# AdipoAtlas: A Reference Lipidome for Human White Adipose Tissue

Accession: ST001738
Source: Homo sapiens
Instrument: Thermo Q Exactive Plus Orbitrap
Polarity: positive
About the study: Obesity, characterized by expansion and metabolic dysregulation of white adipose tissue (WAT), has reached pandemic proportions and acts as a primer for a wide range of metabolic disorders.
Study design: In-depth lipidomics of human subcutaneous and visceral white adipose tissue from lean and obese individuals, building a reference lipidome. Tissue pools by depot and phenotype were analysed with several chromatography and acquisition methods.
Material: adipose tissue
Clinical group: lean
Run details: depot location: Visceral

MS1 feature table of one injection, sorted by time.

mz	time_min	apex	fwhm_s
398.374	0.95	3.6e5	7
625.942	0.95	3.5e5	6
758.489	0.95	3.5e5	4
367.196	0.95	2.3e6	17
616.464	0.95	2.2e6	8
444.280	0.95	2.2e6	6
858.579	0.95	1.5e6	11
433.302	0.95	1.5e6	10
430.265	0.95	1.5e6	9
389.276	0.95	1.4e6	8
506.457	0.95	1.3e6	7
225.133	0.95	1.2e6	13
672.526	0.95	1.1e6	8
297.243	0.95	1.1e6	15
295.227	0.95	9.4e5	16
784.578	0.95	8.0e5	7
815.555	0.95	7.8e5	10
200.034	0.95	7.4e5	6
218.007	0.95	7.2e5	8
886.610	0.95	6.0e5	6
782.457	0.95	5.8e5	6
828.604	0.95	5.7e5	8
461.333	0.95	5.2e5	6
339.326	0.95	4.9e5	6
570.364	0.95	4.8e5	5
277.216	0.95	4.0e5	5
707.455	0.95	3.9e5	7
373.270	0.95	3.9e5	6
202.067	0.95	3.6e5	6
219.040	0.95	3.4e5	5
412.254	0.95	3.4e5	5
912.625	0.95	3.4e5	7
835.503	0.95	2.7e5	2
277.105	0.96	2.1e6	9
424.792	0.96	1.6e6	12
337.117	0.96	1.2e6	9
153.066	0.96	1.1e6	8
487.845	0.96	5.0e5	11
219.005	0.96	4.8e5	7
871.623	0.96	4.7e5	6
